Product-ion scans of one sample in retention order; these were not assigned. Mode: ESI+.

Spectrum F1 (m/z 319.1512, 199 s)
105.0724:14 107.0875:7 131.0898:7 147.0815:11 149.0616:8 162.9718:15 163.0757:7 163.9850:8 180.9828:11 211.1913:8 214.1315:8 239.1255:10 240.9858:25 241.1016:9 255.2163:7 275.1766:8 285.1126:8 299.1985:7 307.9053:9 317.1326:15 317.1735:9 319.1514:100

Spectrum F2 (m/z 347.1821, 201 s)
109.1000:6 155.0697:10 177.0933:5 189.0901:5 195.1181:5 205.0829:7 219.1001:7 220.1037:5 225.0889:5 233.1184:5 255.1346:5 267.1558:33 268.1629:13 269.1357:9 269.1651:5 302.1502:5 302.1772:5 317.1037:5 329.1696:6 345.0634:5 345.1613:60 347.1819:100

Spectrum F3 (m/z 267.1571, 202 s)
105.0668:2 121.0620:1 142.0662:1 149.0971:2 159.0795:1 160.0576:1 169.1575:1 174.0722:1 175.1120:2 179.1444:1 183.1131:1 184.0722:1 205.0886:1 219.1465:1 229.1249:1 231.0783:1 247.1100:1 247.1351:2 265.0982:1 265.1418:4 265.1751:2 267.1567:100

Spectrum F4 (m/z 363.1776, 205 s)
137.0582:13 165.0529:18 199.0703:20 205.0833:57 206.0900:10 207.0951:10 215.1081:14 243.1033:10 245.1157:28 259.1320:14 261.1105:10 267.1566:19 277.1056:16 283.1464:10 300.1376:10 317.1354:99 318.1398:17 329.1768:27 345.1629:13 361.1609:14 361.2001:18 363.1783:100

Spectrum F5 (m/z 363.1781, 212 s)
135.0399:8 153.0531:6 165.0519:93 175.0728:6 179.0688:6 199.0736:11 205.0836:100 206.0871:12 219.0974:13 221.0768:6 245.1157:37 259.1296:19 260.1333:6 261.1073:7 277.1046:8 283.1477:7 299.1232:8 317.1356:70 318.1354:14 329.1725:17 361.1943:7 363.1774:44

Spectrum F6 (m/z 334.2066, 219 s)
101.0577:33 133.0752:40 147.0820:31 151.0673:36 153.0553:31 174.1064:27 186.0949:29 187.1152:29 197.9782:31 228.0087:27 241.1594:29 249.2013:28 255.1351:48 260.0818:30 263.1335:35 272.1788:35 273.1826:50 277.2226:28 291.1931:33 313.1795:28 332.1937:57 334.2100:100

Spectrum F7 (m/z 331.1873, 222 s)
81.0085:4 109.0614:4 123.0785:4 163.1072:6 165.1282:4 169.0438:4 171.0786:4 197.1362:4 203.1448:4 205.0555:4 225.1183:4 229.1198:6 233.1951:4 237.1712:4 239.0856:5 259.1597:4 286.1177:4 287.1656:4 313.1781:5 316.2097:4 329.1719:42 331.1866:100

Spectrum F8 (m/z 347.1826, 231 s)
119.0492:7 145.0975:6 165.0529:7 189.0902:21 190.0890:7 192.0693:7 204.1106:6 205.0850:10 219.0678:6 220.1073:12 229.1203:13 245.1153:14 259.0921:6 259.1246:6 261.1096:42 262.1157:7 267.1602:6 301.1412:10 303.1532:6 330.1748:9 345.1657:20 347.1819:100

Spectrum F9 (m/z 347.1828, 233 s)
135.0826:10 165.0500:41 189.0881:11 204.1090:17 205.0827:17 207.1001:13 220.1058:9 229.1218:12 245.1134:18 259.0981:18 259.1326:9 261.1078:33 262.1137:11 262.1562:10 263.1175:8 277.1435:8 301.1405:21 313.1827:8 330.1773:7 331.1974:9 345.1741:10 347.1827:100

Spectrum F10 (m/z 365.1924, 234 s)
135.0406:20 135.0853:16 165.0537:100 166.0589:15 179.0673:22 205.0830:34 206.1270:15 207.0987:30 219.0982:44 220.1022:16 233.1159:16 259.0988:16 266.1024:17 277.1025:38 278.1094:20 317.1395:27 329.1724:25 331.1840:20 350.2681:16 363.1750:16 363.2104:16 365.1921:49

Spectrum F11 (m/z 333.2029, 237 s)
114.0325:8 131.0829:7 135.0920:8 147.0796:8 149.0977:8 165.1256:8 167.0776:9 175.1532:9 177.1237:8 183.1241:9 187.1091:8 191.1023:8 201.1243:10 207.1012:9 213.1249:8 224.0470:8 239.0609:8 241.0468:9 260.1588:9 313.1750:16 331.1870:100 333.2002:39

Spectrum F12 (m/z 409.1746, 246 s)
165.0493:18 173.0288:9 175.1120:13 201.0736:12 215.1346:9 226.0894:11 253.1464:12 265.0711:9 267.1586:49 268.1747:10 271.1259:9 279.0829:12 279.1580:9 313.1728:9 331.1856:12 373.1941:35 375.2133:47 376.2130:12 379.1259:9 407.1552:35 407.2390:10 409.1739:100

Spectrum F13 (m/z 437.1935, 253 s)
137.0583:5 208.1251:5 209.0852:5 220.1164:5 221.1831:9 242.0831:7 243.1434:6 245.1898:5 282.9049:5 314.1250:5 357.1984:5 359.1476:6 360.1592:6 361.1991:7 368.6697:5 380.1924:5 399.2113:7 416.1679:6 434.3631:5 435.1890:11 435.2437:7 437.1926:100

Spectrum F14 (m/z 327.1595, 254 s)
109.1030:6 117.0683:10 119.0861:8 140.9984:7 147.1086:7 163.0757:7 165.0949:8 171.0318:7 171.0994:7 173.0262:7 183.0261:8 251.1613:100 252.1667:18 267.2596:7 272.1592:7 277.1928:9 283.0922:9 285.3069:8 297.1581:13 307.1623:7 325.2345:11 327.1635:24

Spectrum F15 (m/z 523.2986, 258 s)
151.1492:7 159.1121:7 170.0545:7 195.1248:7 219.0966:8 246.0705:9 251.0334:7 251.1606:31 273.1431:100 273.1768:9 274.1434:10 275.1422:7 293.1034:12 293.2125:8 295.1224:10 295.1805:9 317.2476:7 332.0864:7 337.6844:7 506.2697:20 507.2698:9 523.2951:38

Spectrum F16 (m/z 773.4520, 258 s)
187.0029:3 232.1416:3 235.0999:3 239.9635:3 249.0799:3 267.1239:6 273.1433:100 274.1458:24 285.1394:10 308.1569:3 321.1312:6 355.2503:3 375.2104:3 437.1921:29 438.1917:8 447.2360:4 448.2354:3 491.2752:3 495.2957:11 523.2978:12 531.2919:6 773.4547:37

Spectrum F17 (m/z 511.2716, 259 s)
171.0300:9 203.0491:8 209.0268:8 211.0638:9 239.0921:9 251.0720:52 251.1616:14 252.0801:8 269.0840:34 281.1044:9 283.0989:23 284.1098:7 285.0980:25 301.1088:35 302.1134:12 303.1092:15 314.1168:10 477.2486:9 479.2435:48 480.2516:8 481.2454:15 511.2706:100

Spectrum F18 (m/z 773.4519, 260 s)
251.1216:3 253.1140:5 267.0938:3 267.1277:10 273.1432:100 274.1480:24 285.1364:12 303.1391:3 315.0756:3 321.1431:4 363.1644:3 437.1931:15 438.1970:8 439.1993:3 448.2415:3 477.2513:4 495.2975:10 523.2990:10 529.2849:3 531.3002:4 549.3101:5 773.4519:49

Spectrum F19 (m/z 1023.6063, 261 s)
183.0208:6 198.0707:5 214.0879:5 273.1433:100 274.1478:21 275.1488:7 286.1379:5 419.7461:5 478.5480:5 518.2910:8 523.2994:76 524.3005:16 524.3895:6 741.3834:5 767.4235:9 773.4474:30 774.4553:13 794.3042:7 1019.5949:8 1021.4734:7 1021.5671:6 1023.6076:38

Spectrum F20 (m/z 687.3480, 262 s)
118.9928:4 125.0561:4 206.9983:4 251.1060:5 251.1606:8 265.1457:4 273.1438:96 274.1495:10 359.1176:4 359.1553:5 363.1078:4 437.1912:100 438.1965:30 439.1985:6 456.1840:4 457.1610:4 459.1797:6 459.2223:4 463.2617:6 685.3143:4 685.4064:4 687.3465:21

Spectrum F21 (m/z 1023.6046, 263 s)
164.1196:6 273.1446:100 274.1494:18 275.1555:8 282.1189:6 340.1653:5 369.1745:6 437.1946:7 438.1796:5 495.3070:6 517.2778:11 523.2986:63 524.3061:11 567.1871:6 711.1818:6 745.3466:6 769.4211:6 773.4492:22 774.4545:7 1019.5823:7 1020.5836:6 1023.6081:32

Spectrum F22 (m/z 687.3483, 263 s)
213.0552:5 227.1470:5 272.1231:5 273.1427:80 274.1495:14 297.0676:5 354.0961:5 356.7151:5 361.1667:5 395.1892:5 437.1948:100 438.1965:33 439.2000:14 455.2532:7 457.2513:5 461.1196:5 461.2591:13 462.2526:5 498.2567:5 592.2868:5 645.3350:5 687.3468:37

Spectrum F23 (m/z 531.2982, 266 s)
141.0315:7 150.0977:8 156.0716:7 167.0751:7 171.1176:8 235.1016:8 245.1137:28 246.1236:8 251.1612:100 252.1669:17 253.0714:7 279.1414:8 291.0981:10 301.1700:9 303.1347:9 305.1721:43 306.1706:9 307.1968:7 321.1285:11 425.2360:7 501.6611:10 508.5003:7

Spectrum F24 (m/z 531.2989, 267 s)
147.0832:12 149.0996:11 153.0493:9 164.0811:10 176.1133:11 177.1104:10 186.0650:10 195.0820:11 219.1023:10 245.1139:44 250.9323:10 251.1614:100 252.1653:15 269.1206:11 285.1428:10 287.1634:26 288.1601:11 303.1263:16 305.1689:51 305.2462:10 306.1793:11 307.0710:10

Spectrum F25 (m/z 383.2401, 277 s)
112.1277:4 156.0381:13 160.1206:4 163.0071:4 169.0460:14 188.0269:4 205.0845:6 239.0880:5 239.1234:8 240.1322:16 255.1239:11 269.1341:11 272.1242:6 275.0860:4 281.1346:47 282.1408:15 309.1599:5 319.7624:5 365.2292:20 366.2396:5 381.2092:6 383.2415:100

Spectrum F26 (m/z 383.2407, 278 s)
156.0394:21 169.0465:8 183.0638:3 188.0296:6 211.0919:3 225.1075:5 239.1274:3 240.1329:15 255.1214:9 257.1314:5 269.1344:6 272.1198:4 273.1434:6 281.1367:32 282.1398:3 283.0983:4 305.1666:3 309.1712:3 365.2310:7 366.2344:3 381.2212:3 383.2397:100

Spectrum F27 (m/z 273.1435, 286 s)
91.0600:8 96.0883:9 117.0720:10 119.0860:16 125.0581:8 137.0955:8 142.0852:9 145.0992:19 147.0806:9 147.1179:16 157.1026:9 158.0170:8 163.1163:9 173.1334:11 187.1109:8 193.1181:8 205.1228:8 229.1600:12 257.1833:10 271.1487:14 271.1833:8 273.1414:100

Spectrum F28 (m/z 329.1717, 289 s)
132.9581:9 135.0339:8 174.9873:7 203.1054:10 215.1033:15 215.9146:8 217.2063:9 233.0856:8 244.1446:24 245.1024:8 251.1614:100 252.1653:12 253.0840:11 257.1020:8 263.0676:9 283.1324:8 286.0940:8 303.1288:9 313.1767:12 327.1035:7 327.1561:10 329.1670:18

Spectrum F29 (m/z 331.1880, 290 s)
128.0157:8 153.0538:8 177.0906:9 189.0936:7 199.1478:12 203.1055:15 205.0905:8 216.1137:10 228.1091:10 229.1673:8 242.1204:7 243.1807:8 244.1416:25 249.1104:7 251.1622:100 252.1654:15 257.1277:8 283.1063:9 289.0643:7 289.1757:7 313.1382:8 329.1900:7

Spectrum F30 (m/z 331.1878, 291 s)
164.0802:13 167.0654:10 203.1066:20 204.1060:15 217.0907:6 227.0996:6 228.1077:11 229.0770:8 244.1431:75 245.1075:6 251.1626:100 252.1655:18 261.1503:6 263.1253:6 275.2006:6 288.1040:10 305.1026:8 313.1437:6 315.2013:6 323.1181:10 329.1725:8 331.1882:35

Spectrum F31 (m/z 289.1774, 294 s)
103.0764:8 119.0904:11 128.0606:8 133.0966:8 145.0688:9 145.1069:10 155.0884:8 159.0795:10 159.1148:13 173.1324:10 185.1002:9 193.1190:12 195.1384:26 215.1382:19 227.1768:11 237.1606:13 245.1085:13 248.8337:10 255.1732:17 273.1881:26 287.1168:8 289.1772:100

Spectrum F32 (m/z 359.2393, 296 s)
105.0682:6 131.0896:8 165.0640:6 165.0896:6 167.0800:5 195.1152:6 211.0609:7 221.1929:7 233.1522:5 251.1576:7 267.1226:6 268.1222:5 269.0192:5 275.2045:6 279.1942:5 283.0753:6 303.1632:6 305.7017:6 322.1795:5 356.0759:5 357.2004:35 359.2381:100

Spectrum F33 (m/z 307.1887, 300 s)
135.0779:8 161.0916:12 163.0197:10 167.1084:15 181.0576:8 195.0994:13 206.1284:9 207.0994:100 208.1041:20 215.0994:8 219.1347:26 247.1304:55 248.1364:13 249.1791:8 267.1261:11 268.1322:15 278.1313:8 285.1471:8 287.1689:8 290.1865:7 305.1002:11 307.1855:26

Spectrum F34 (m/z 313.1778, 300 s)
145.1118:9 147.1189:5 149.1044:8 154.0739:5 161.1624:6 173.9856:8 191.1105:8 201.1214:5 215.2425:5 228.1830:8 249.1514:5 253.1188:6 267.1261:5 271.1127:5 277.2140:5 278.2209:5 290.6940:7 297.1842:20 298.1903:5 303.1467:5 311.1744:7 313.1791:100

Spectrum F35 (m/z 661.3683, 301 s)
156.0417:9 193.0883:9 203.1475:8 225.0851:62 229.0761:8 239.0454:8 265.1229:15 266.1237:23 283.1270:9 294.1451:9 298.1127:12 335.1492:16 351.2092:8 353.1675:100 353.2612:9 354.1745:23 355.1481:9 357.1473:8 357.2068:9 369.1665:9 376.1553:8 447.1991:10

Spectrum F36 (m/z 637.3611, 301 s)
203.1040:7 205.1067:5 209.0505:5 225.0839:11 244.1433:27 257.1243:6 266.1219:9 285.1469:15 313.1772:7 329.1383:9 329.1643:5 330.1427:5 331.1878:100 332.1917:21 333.2106:9 335.1559:8 347.1515:7 353.1728:19 354.1762:6 489.2214:6 605.3340:5 635.3803:6

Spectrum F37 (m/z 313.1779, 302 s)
113.0230:4 119.0861:4 123.0829:4 136.9720:4 143.0857:4 149.0582:4 161.1320:5 168.9945:4 205.0098:4 219.1380:4 241.1240:5 251.2067:4 253.1093:4 261.0841:4 277.1132:12 293.2038:4 296.2105:4 297.1841:4 306.1405:4 311.1682:5 311.2479:6 313.1764:100

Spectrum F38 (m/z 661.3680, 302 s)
143.0119:9 159.0846:10 185.0579:10 225.0859:26 265.1151:16 273.1426:12 282.1086:10 283.0789:9 307.1234:13 331.1908:12 334.2332:12 335.1591:18 342.2052:11 351.2105:13 352.1511:12 353.1694:100 354.1707:30 357.1936:11 375.1523:11 375.2140:12 377.2229:10 393.2684:10

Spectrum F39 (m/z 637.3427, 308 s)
121.0254:4 174.1089:3 204.1113:10 205.0809:7 245.1178:3 284.1343:3 285.1448:38 286.1515:8 289.1078:4 302.1451:4 313.1756:19 314.1837:4 329.1457:4 331.1876:100 331.2516:4 332.1893:18 333.1966:6 345.1278:3 347.1536:8 353.1741:4 365.1711:4 637.3398:4

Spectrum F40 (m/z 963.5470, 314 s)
209.0458:15 219.0662:11 231.0710:18 237.0799:11 249.0797:61 250.0804:11 267.0914:33 285.1003:18 289.1103:11 307.1288:16 311.1351:17 317.1400:12 329.1436:100 330.1427:13 347.1520:76 348.1532:31 365.1644:26 459.2043:18 539.2680:35 540.2714:12 619.3371:15 637.3417:16

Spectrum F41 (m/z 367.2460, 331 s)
107.0092:9 165.0620:10 165.0846:10 179.0546:11 196.1007:10 207.1326:16 222.1146:9 225.0613:9 229.1430:13 237.1032:9 237.1444:9 238.1510:9 240.1267:10 251.2067:10 256.1837:10 271.1684:11 279.1559:58 286.1646:9 291.1900:14 293.2515:10 349.2345:20 367.2444:100

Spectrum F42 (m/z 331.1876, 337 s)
106.0724:9 164.0760:10 165.0524:45 173.0925:13 188.0774:35 189.0871:9 204.1140:19 205.0831:44 205.1213:8 207.0986:29 217.0809:17 245.1150:23 245.1496:8 246.1590:100 247.1689:11 249.1367:9 251.1592:19 285.1429:15 287.1597:15 291.2111:11 313.1778:13 331.1871:51

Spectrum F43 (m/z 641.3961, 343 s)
161.0613:10 165.0258:10 179.1292:9 204.1154:11 205.0834:11 206.1286:16 207.0967:22 229.0807:19 245.1469:14 256.0519:11 261.1516:10 271.1684:9 309.2043:14 315.1948:21 331.1851:46 332.1965:14 333.2015:100 334.2041:21 337.1746:21 353.1685:21 355.1884:33 357.2028:21

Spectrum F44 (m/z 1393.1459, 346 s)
338.1782:4 363.1947:6 379.1878:3 388.9427:4 412.2117:4 567.1183:5 581.1599:3 627.1391:24 628.1451:14 629.1494:4 695.3732:4 707.0674:85 708.0735:38 708.9642:4 709.0690:100 709.3987:4 710.0677:18 710.3533:3 711.0688:9 748.0924:4 1043.4464:4 1301.4874:3

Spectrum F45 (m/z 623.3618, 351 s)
131.0874:5 197.1333:4 309.2056:6 309.6783:4 311.2143:5 313.1530:4 315.1930:100 315.2395:8 316.1938:29 316.2266:6 331.1561:10 332.1569:7 333.1971:13 336.2483:8 337.1716:7 341.2105:4 354.1407:4 379.0636:4 408.0961:4 417.0627:4 507.0199:4 621.0853:5

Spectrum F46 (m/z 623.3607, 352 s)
179.1425:4 186.0922:4 204.1111:4 243.0582:3 245.1102:5 246.1223:6 264.1450:4 281.1867:3 307.1295:4 315.1936:100 316.1944:14 317.2029:5 320.1218:5 331.1609:7 331.1953:4 332.1950:4 333.2036:10 336.2477:13 337.1750:13 349.1740:5 487.0184:4 607.2895:4

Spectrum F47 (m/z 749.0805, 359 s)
171.1165:9 175.1091:9 213.1633:13 217.1163:10 222.1396:8 223.1465:33 237.1661:13 241.1596:18 269.1859:9 279.1775:11 281.1820:9 297.1859:15 357.2087:8 407.0810:9 421.1999:18 422.2007:8 425.0956:15 481.2185:14 609.1320:16 669.1501:52 670.1533:17 749.0760:100

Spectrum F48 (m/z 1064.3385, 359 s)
206.1138:54 207.1205:7 241.1600:4 318.2398:4 323.1666:3 336.2509:100 337.2538:20 338.2537:3 341.2070:6 425.1057:3 481.2162:6 482.2242:4 549.1200:4 609.1347:4 610.1299:5 611.1508:3 669.1496:5 670.1506:6 749.0818:10 750.0759:6 751.0781:10 752.0825:4

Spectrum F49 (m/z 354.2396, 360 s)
135.1171:4 149.0606:6 149.0922:5 165.0871:6 173.0969:7 190.0947:12 193.0827:7 207.0973:10 213.1246:11 219.0961:13 222.0846:6 227.0652:4 231.0992:15 239.1900:4 264.1999:4 271.1309:8 279.1968:9 319.1502:6 331.1741:4 331.3025:5 339.1970:8 354.2392:100

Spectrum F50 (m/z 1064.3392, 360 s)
206.1144:38 207.1221:11 212.0800:6 298.1923:7 318.2357:7 320.2632:5 331.1487:6 336.2498:100 337.1114:5 337.2545:16 339.1959:8 341.1981:7 421.1973:5 481.2258:5 486.1225:6 609.1283:10 610.1293:9 669.1539:5 749.0735:21 750.0811:9 751.0741:25 752.0703:5

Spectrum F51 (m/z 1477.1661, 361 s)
223.1488:7 284.1782:6 297.1943:6 321.1801:6 365.1604:9 407.1397:7 439.9722:7 485.1195:10 609.1341:34 610.1364:19 669.1519:100 669.2518:8 670.1545:47 671.1691:7 749.0740:84 750.0845:38 750.1931:7 751.0757:100 752.0748:45 753.0851:8 971.4406:6 1477.1608:13

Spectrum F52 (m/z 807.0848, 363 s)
221.1320:18 225.1593:12 235.1458:24 239.1385:13 253.1584:15 263.1406:19 278.1691:13 295.1685:28 296.1765:16 337.1794:15 354.2369:12 423.0820:15 475.2625:14 479.2105:29 539.2270:15 607.1088:14 667.1421:15 668.1495:13 669.1543:15 727.1554:47 728.1501:36 807.0829:100

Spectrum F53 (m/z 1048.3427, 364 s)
175.1478:7 211.1101:7 267.1126:6 317.1443:6 318.2433:13 319.9755:8 320.2540:100 321.2587:35 341.1638:6 361.1754:9 367.1651:6 373.2270:7 379.1945:7 407.1275:8 443.2134:8 464.2528:6 465.2612:7 497.3324:8 590.3114:7 609.2721:6 713.3741:9 736.5399:7

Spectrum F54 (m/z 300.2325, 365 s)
107.0859:7 119.0848:6 128.0628:7 129.0701:6 131.0862:15 133.1018:9 143.0858:16 147.1166:8 157.1013:9 159.1159:6 161.1322:24 173.1298:12 199.1454:10 215.1430:7 231.1378:6 239.1756:7 241.1586:6 263.1802:7 266.2476:100 267.2484:30 298.2719:12 300.2293:15

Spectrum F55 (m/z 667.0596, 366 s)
133.1004:13 163.0858:17 166.0552:14 187.0309:18 191.0662:88 192.0746:15 193.0579:13 236.1598:26 279.1730:33 330.1548:14 337.1753:20 355.1855:26 357.2030:100 358.2060:22 360.0974:15 373.1773:17 406.6821:16 484.9941:45 486.9994:25 488.0061:18 492.7626:13 545.0200:27

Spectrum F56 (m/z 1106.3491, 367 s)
235.1502:4 279.1943:4 317.2102:6 318.2215:9 318.2361:14 319.2242:4 319.2484:10 320.2556:100 321.2537:21 322.2655:9 325.1696:6 325.1947:4 357.2526:5 364.0637:4 417.1684:4 437.1214:4 487.0006:4 517.2532:4 667.1363:6 727.0750:5 807.0916:5 809.0870:4

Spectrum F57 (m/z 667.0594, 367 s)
191.0671:65 235.1494:13 237.1643:13 245.1317:13 278.1660:13 279.1726:17 331.1547:13 333.2033:25 337.1684:19 355.1833:29 356.1906:18 357.2031:100 358.2032:35 397.2094:12 405.0729:19 484.9991:57 486.0049:12 486.9959:59 487.9987:34 503.0084:28 505.0059:19 545.0130:28

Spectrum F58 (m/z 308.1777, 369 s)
96.0941:14 115.0335:9 119.0861:9 136.1185:12 137.1092:10 165.0564:8 166.0937:9 166.1142:9 190.1626:17 207.1055:11 226.1358:66 227.0719:9 227.1387:39 228.1327:19 265.1584:9 270.2514:11 275.1981:9 275.2311:10 291.0572:10 297.7951:9 306.1732:9 308.1767:100

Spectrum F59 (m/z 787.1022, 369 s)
221.1330:24 235.1462:50 236.1549:38 239.1426:39 278.1635:22 279.1740:61 316.0807:20 317.0740:26 318.0770:22 321.0664:21 363.0601:24 405.0711:31 442.9886:20 444.9835:20 484.9979:63 486.0002:29 486.9939:100 503.0095:42 504.0098:23 505.0075:70 545.0151:22 547.0133:62

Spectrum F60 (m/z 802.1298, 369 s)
173.0926:24 221.1304:22 227.1379:25 235.1452:30 236.1564:21 239.1441:57 253.1573:46 263.1456:27 267.1744:34 277.1586:21 278.1674:25 295.1679:51 313.1804:30 337.1803:37 355.1905:25 373.2054:21 479.2045:39 484.9910:24 539.2255:23 607.1183:22 667.1367:39 727.1554:100

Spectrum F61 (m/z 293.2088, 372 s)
109.1019:8 111.0847:12 133.1015:10 142.1231:7 147.1165:11 151.1147:8 153.0970:7 153.1266:6 157.0969:8 171.1175:9 182.1035:8 189.1265:6 213.1625:8 242.1944:7 256.9934:7 259.2056:18 262.0239:7 275.1992:12 277.2195:26 278.2173:9 291.1940:9 293.2072:100

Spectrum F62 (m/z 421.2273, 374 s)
109.0425:6 127.0557:5 145.1044:5 146.9832:9 159.0217:5 221.0575:8 221.1189:5 221.1514:6 250.1797:8 262.1878:5 295.0159:6 295.1527:5 321.1429:12 341.2047:10 342.2060:7 347.2267:5 357.1959:6 367.1612:7 374.2119:5 385.2349:42 386.2348:8 421.2319:100

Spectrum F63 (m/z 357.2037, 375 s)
117.0716:5 131.0856:14 139.0335:8 151.0367:100 191.0685:13 228.1079:11 229.1168:9 232.1441:6 251.1606:5 253.1542:22 255.1744:8 258.1910:6 269.1093:6 272.1747:6 299.2059:6 313.1793:11 316.2249:6 320.2510:8 339.1942:11 341.2098:7 355.2414:7 357.2026:46

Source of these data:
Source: Cyanobacteria
MS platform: maXis
Preparation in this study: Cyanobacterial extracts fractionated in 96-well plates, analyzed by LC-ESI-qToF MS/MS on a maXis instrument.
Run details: method: LC-ESI-qToF MS/MS, maXis
Title: Cyanobacteria
